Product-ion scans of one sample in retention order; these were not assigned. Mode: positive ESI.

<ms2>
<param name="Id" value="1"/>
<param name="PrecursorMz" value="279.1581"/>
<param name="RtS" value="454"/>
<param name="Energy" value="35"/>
<masses>108.9843 148.9590 166.9898 195.1248 204.2382 204.8969 207.2008 221.0760 223.1342 233.0463 235.1165 251.0769 253.2442 260.7810 263.0460</masses>
<heights>4 34 15 2 11 100 3 7 3 3 3 2 3 7 2</heights>
</ms2>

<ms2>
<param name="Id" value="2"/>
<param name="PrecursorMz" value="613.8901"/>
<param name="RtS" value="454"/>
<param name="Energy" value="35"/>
<masses>287.0894 358.0157 358.9227 515.9498 534.8976 567.3336 575.6750 577.8960</masses>
<heights>25 56 17 25 47 100 57 31</heights>
</ms2>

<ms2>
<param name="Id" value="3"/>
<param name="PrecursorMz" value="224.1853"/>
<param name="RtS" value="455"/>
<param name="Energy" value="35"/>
<masses>178.0388 179.9281 182.8146 200.8701 206.0454 207.0646 208.1250</masses>
<heights>7 2 99 6 7 100 17</heights>
</ms2>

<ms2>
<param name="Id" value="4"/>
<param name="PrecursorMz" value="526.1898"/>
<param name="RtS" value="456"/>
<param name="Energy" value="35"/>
<masses>261.2845 438.0339 444.0245 467.2247 484.6760 485.8228 493.9994 508.2610 516.3126</masses>
<heights>23 33 23 82 94 23 26 30 100</heights>
</ms2>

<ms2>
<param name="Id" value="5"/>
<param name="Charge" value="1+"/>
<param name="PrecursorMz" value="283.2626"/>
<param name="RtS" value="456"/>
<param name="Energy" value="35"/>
<masses>80.9806 82.9012 95.0599 97.0036 106.9759 109.0128 120.9465 129.1546 135.0056 136.9935 139.0624 149.0854 151.1417 154.9968 163.0371 165.1180 177.0681 191.1541 227.2272 241.9570 265.2441 267.0988 267.8817</masses>
<heights>3 4 11 9 5 11 5 2 20 3 3 12 3 4 9 6 5 2 5 5 100 10 3</heights>
</ms2>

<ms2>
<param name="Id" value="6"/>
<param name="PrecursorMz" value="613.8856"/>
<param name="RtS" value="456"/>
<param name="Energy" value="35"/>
<masses>269.1400 356.0127 516.0363 551.9163 567.8896 569.5801 571.5660 597.1711</masses>
<heights>70 28 83 63 34 100 61 50</heights>
</ms2>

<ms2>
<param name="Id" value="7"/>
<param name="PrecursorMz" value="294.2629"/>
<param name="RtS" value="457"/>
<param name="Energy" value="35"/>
<masses>173.0302 249.0964 252.9139 276.0615 277.1347</masses>
<heights>3 100 4 5 3</heights>
</ms2>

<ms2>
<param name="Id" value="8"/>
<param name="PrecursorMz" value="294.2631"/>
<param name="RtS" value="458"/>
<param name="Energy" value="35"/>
<masses>249.0859 252.9202 276.0329</masses>
<heights>100 5 7</heights>
</ms2>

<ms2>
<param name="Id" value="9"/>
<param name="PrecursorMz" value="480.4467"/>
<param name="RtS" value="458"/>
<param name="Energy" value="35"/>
<masses>195.2035 354.0235 381.7003 433.9725 436.9390 452.8761 463.5368 464.5479 471.8749</masses>
<heights>32 27 49 100 23 28 80 24 75</heights>
</ms2>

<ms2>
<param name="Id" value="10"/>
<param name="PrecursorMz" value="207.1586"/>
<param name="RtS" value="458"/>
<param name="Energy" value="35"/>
<masses>100.9324 133.0634 137.0303 145.0475 150.9781 165.9669 189.1349</masses>
<heights>3 54 2 35 100 4 10</heights>
</ms2>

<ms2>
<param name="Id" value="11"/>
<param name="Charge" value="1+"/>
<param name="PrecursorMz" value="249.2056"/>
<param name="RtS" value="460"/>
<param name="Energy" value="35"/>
<masses>100.9494 114.8618 116.9257 172.9802 174.9522 193.0629 203.1247 230.9199</masses>
<heights>5 30 12 100 9 2 3 8</heights>
</ms2>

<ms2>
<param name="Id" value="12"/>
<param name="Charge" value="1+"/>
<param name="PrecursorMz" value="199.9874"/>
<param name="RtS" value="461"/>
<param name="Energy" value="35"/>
<masses>159.0037 182.0923</masses>
<heights>100 2</heights>
</ms2>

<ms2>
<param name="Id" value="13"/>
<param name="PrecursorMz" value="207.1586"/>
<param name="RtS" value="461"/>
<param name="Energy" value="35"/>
<masses>89.0028 122.9657 133.0356 145.0038 147.0578 151.0566 160.8959 163.0908 165.9901 179.1505 189.1240 191.1113</masses>
<heights>24 3 56 32 3 100 3 2 3 3 11 3</heights>
</ms2>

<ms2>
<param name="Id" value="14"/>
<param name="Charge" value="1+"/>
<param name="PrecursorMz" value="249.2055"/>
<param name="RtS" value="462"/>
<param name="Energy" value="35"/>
<masses>100.8902 114.9199 116.9755 173.0212 174.8512 190.9029 203.0146 231.0762</masses>
<heights>8 32 11 100 9 3 3 6</heights>
</ms2>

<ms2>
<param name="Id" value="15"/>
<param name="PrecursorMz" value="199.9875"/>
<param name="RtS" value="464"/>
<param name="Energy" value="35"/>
<masses>111.1331 158.9393</masses>
<heights>2 100</heights>
</ms2>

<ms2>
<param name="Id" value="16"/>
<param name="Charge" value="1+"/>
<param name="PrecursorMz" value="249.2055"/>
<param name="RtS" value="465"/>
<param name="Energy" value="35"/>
<masses>100.8693 114.9795 116.9403 132.9283 172.9523 174.8388 193.0144 231.0993</masses>
<heights>4 29 13 2 100 9 4 10</heights>
</ms2>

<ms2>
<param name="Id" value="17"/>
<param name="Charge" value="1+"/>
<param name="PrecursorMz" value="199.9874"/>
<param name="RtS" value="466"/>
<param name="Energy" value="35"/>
<masses>97.0044 158.8614 182.1035</masses>
<heights>2 100 2</heights>
</ms2>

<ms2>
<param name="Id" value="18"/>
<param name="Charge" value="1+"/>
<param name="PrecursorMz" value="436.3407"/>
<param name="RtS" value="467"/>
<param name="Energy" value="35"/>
<masses>148.9962 278.8638 390.4450 391.1568 428.3134</masses>
<heights>2 3 29 100 3</heights>
</ms2>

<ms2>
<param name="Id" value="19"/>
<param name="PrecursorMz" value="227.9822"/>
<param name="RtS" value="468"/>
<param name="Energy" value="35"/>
<masses>186.8867 191.1994 209.0883 210.0016</masses>
<heights>100 4 5 3</heights>
</ms2>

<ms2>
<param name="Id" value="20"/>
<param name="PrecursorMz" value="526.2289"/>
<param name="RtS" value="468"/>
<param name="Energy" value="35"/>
<masses>198.1994 412.7772 446.0764 466.0336 469.0327 470.2233 480.9310 484.6555 507.7332 509.4114</masses>
<heights>19 70 65 50 38 41 24 95 100 19</heights>
</ms2>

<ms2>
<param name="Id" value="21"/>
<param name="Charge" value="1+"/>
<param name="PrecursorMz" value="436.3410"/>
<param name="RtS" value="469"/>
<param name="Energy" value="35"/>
<masses>148.9310 279.1180 391.1264 395.0142 418.0110</masses>
<heights>4 4 100 3 2</heights>
</ms2>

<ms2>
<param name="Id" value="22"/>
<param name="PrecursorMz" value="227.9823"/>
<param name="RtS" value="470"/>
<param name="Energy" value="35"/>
<masses>95.0074 186.9498 209.1793 210.2239</masses>
<heights>2 100 5 3</heights>
</ms2>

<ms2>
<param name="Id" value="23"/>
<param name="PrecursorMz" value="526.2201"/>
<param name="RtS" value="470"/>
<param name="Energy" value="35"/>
<masses>159.1576 431.8498 466.3419 479.0323 491.2872</masses>
<heights>20 54 28 64 100</heights>
</ms2>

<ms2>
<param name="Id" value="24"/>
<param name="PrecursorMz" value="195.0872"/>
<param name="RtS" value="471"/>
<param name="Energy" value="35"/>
<masses>89.0034 133.0469 138.0191 151.1253 177.0578</masses>
<heights>4 5 100 2 7</heights>
</ms2>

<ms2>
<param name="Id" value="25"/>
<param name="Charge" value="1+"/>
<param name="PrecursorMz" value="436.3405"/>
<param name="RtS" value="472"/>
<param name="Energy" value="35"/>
<masses>149.0815 390.9726</masses>
<heights>2 100</heights>
</ms2>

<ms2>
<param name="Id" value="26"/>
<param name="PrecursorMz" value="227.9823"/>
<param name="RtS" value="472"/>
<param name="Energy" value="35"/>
<masses>186.9103 209.0905</masses>
<heights>100 3</heights>
</ms2>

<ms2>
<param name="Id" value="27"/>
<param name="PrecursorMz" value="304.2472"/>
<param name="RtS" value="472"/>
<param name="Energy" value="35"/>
<masses>110.9158 199.1166 241.0189 257.9095 259.0234 260.2139 260.8889 262.8917 263.9474 272.8770 275.9649 280.7437 286.2025 286.8120 292.3599</masses>
<heights>4 11 2 6 8 3 4 97 14 4 3 16 22 100 2</heights>
</ms2>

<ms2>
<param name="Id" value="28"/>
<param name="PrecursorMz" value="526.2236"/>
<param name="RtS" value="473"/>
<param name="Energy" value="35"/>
<masses>274.1241 481.0662 483.7563 484.8806 489.9334 508.2319 508.9841</masses>
<heights>14 22 38 12 100 51 18</heights>
</ms2>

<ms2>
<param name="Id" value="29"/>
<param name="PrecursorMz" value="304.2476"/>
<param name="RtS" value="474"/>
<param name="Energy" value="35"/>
<masses>199.0497 250.1626 258.0907 259.2981 262.8505 263.8685 280.8375 286.1482 286.9567</masses>
<heights>16 2 8 6 67 4 14 51 100</heights>
</ms2>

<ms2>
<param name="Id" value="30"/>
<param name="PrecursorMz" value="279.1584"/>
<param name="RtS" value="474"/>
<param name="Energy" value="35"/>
<masses>95.1026 121.0557 147.0048 149.0161 166.8390 187.2336 201.1735 204.2115 204.9815 221.2003 233.0482 235.1348 237.9518 243.1956 261.1017</masses>
<heights>3 2 3 38 10 3 3 19 100 6 3 4 9 3 20</heights>
</ms2>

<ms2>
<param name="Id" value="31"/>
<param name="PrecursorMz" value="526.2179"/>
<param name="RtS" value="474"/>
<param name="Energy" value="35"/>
<masses>382.1490 414.1512 466.9089 484.4354 488.6953 507.7726 508.6724</masses>
<heights>28 31 33 100 33 94 27</heights>
</ms2>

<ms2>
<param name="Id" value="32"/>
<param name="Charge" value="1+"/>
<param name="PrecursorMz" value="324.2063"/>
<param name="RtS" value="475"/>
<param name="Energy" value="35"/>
<masses>213.1430 268.1452 269.1366</masses>
<heights>4 41 100</heights>
</ms2>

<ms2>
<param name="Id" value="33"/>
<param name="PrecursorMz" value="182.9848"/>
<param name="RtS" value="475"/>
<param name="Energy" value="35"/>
<masses>104.9745 122.9784 141.8680 165.0377</masses>
<heights>3 4 100 3</heights>
</ms2>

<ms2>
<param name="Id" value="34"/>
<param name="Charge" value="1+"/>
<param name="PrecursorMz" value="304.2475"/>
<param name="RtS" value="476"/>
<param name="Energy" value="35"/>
<masses>199.0166 218.9404 224.1375 224.9135 240.2487 241.0588 258.0403 258.9885 262.8957 263.9052 268.8455 277.0660 280.9514 286.1320 286.9268 289.0060 292.9279</masses>
<heights>12 3 3 3 3 5 4 5 84 12 5 2 8 52 100 2 6</heights>
</ms2>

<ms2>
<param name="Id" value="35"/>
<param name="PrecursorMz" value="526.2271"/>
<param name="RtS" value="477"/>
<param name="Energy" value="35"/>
<masses>154.1400 290.0728 401.1191 467.2301 479.8766 497.7367 508.9730</masses>
<heights>88 68 41 50 29 35 100</heights>
</ms2>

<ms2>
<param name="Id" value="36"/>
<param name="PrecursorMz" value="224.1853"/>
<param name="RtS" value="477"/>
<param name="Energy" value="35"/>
<masses>164.9592 177.8271 182.9762 205.9635 207.0857 208.0399</masses>
<heights>3 7 91 4 100 17</heights>
</ms2>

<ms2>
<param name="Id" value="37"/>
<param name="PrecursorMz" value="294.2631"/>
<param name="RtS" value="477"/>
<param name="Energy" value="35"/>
<masses>248.9507 253.0131 275.9216 276.9549</masses>
<heights>100 4 4 3</heights>
</ms2>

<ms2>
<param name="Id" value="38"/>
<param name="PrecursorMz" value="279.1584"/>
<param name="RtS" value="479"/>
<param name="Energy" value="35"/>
<masses>109.1230 148.9776 167.0048 177.1091 193.0369 204.7948 219.9414 233.0423 237.0939 237.9707 251.2035 252.9412 261.1898</masses>
<heights>2 36 10 2 2 100 2 3 3 6 3 2 12</heights>
</ms2>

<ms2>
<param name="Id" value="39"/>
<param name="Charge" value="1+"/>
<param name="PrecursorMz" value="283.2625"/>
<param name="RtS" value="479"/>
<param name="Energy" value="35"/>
<masses>81.0179 95.0068 97.0021 106.9964 109.0595 121.0284 123.0837 129.1357 135.1299 136.9898 139.0448 149.1230 149.8792 154.8980 163.1248 165.1909 177.1576 185.0338 191.1647 213.0637 227.0690 238.9974 241.0107 241.8655 247.2565 265.1603 267.0778 268.1829</masses>
<heights>5 16 8 8 14 8 7 3 22 3 2 15 2 3 6 9 5 3 3 5 5 4 6 6 36 100 9 4</heights>
</ms2>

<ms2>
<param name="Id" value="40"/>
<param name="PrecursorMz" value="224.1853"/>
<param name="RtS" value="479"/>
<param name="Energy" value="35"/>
<masses>151.9506 165.0451 178.0384 182.9111 200.8203 207.0358 208.0852 209.9291</masses>
<heights>3 3 5 74 4 100 19 3</heights>
</ms2>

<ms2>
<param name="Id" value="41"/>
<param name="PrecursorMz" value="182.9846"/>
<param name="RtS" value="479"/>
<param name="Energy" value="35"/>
<masses>104.9996 123.0595 141.8668 164.9873</masses>
<heights>2 4 100 4</heights>
</ms2>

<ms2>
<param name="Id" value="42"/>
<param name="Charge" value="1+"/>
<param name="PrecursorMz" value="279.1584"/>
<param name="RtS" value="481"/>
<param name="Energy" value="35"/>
<masses>95.0477 148.9529 167.0420 187.1310 201.1671 204.7824 221.1667 222.9937 243.3006 260.8718</masses>
<heights>4 31 11 2 2 100 3 4 5 11</heights>
</ms2>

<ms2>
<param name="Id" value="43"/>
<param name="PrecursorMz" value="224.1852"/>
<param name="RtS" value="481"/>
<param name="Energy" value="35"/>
<masses>178.0097 182.9076 200.7707 207.0377 207.9919</masses>
<heights>4 60 4 100 22</heights>
</ms2>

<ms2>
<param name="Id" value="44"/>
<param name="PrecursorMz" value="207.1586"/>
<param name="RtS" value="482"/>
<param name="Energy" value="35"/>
<masses>88.9842 101.0001 119.0587 123.0459 132.9829 145.0401 149.0383 151.1001 160.9938 165.9855 189.1611</masses>
<heights>23 2 2 4 52 33 3 100 3 4 16</heights>
</ms2>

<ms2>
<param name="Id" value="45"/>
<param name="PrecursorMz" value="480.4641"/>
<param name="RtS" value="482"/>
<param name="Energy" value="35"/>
<masses>223.8976 254.2492 352.1300 376.4535 422.0905 434.6541 438.9582 439.8331 450.8758 456.0327 462.3026 463.6909</masses>
<heights>41 41 37 76 38 100 98 31 47 79 63 95</heights>
</ms2>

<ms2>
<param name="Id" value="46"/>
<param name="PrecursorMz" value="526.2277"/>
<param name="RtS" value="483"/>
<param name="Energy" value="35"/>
<masses>194.8080 467.0041 483.1684 484.7853 485.5854 501.6706 508.8899</masses>
<heights>32 56 52 90 95 100 43</heights>
</ms2>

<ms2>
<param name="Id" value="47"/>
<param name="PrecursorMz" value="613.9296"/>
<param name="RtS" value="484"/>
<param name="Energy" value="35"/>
<masses>356.9899 571.2889 576.1617 596.7372 604.3309</masses>
<heights>100 21 31 93 54</heights>
</ms2>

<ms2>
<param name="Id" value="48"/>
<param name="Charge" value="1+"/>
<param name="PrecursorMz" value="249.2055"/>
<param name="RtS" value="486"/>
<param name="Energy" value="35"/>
<masses>100.9996 114.9530 116.9841 172.9335 175.0756 193.0184 231.0539</masses>
<heights>7 32 15 100 5 3 9</heights>
</ms2>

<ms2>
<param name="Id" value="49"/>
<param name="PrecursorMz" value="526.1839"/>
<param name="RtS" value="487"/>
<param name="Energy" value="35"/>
<masses>241.8863 423.8908 427.9481 451.8863 467.1279 507.7631 508.7408 510.4345</masses>
<heights>19 48 23 17 32 31 59 100</heights>
</ms2>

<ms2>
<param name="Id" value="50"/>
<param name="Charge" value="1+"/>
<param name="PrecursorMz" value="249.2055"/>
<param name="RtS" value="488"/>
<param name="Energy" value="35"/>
<masses>100.9035 114.9083 116.9079 172.9997 174.9088 193.1240 231.0566</masses>
<heights>8 33 10 100 7 4 11</heights>
</ms2>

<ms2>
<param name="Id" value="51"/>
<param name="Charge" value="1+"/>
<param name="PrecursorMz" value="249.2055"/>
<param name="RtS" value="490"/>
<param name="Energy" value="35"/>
<masses>115.0066 116.9291 172.9233 174.9573 193.1787 231.0859</masses>
<heights>31 15 100 10 4 11</heights>
</ms2>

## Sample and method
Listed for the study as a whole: Petroselinum crispum, blank sample
Acquired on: LTQ-FT (Thermo Fisher Scientific)
Sample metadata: organism: Petroselinum crispum; cultivar: Paramount; treatment: greenhouse grown; tissue: shoot
Title: LC-MS analysis of parsley
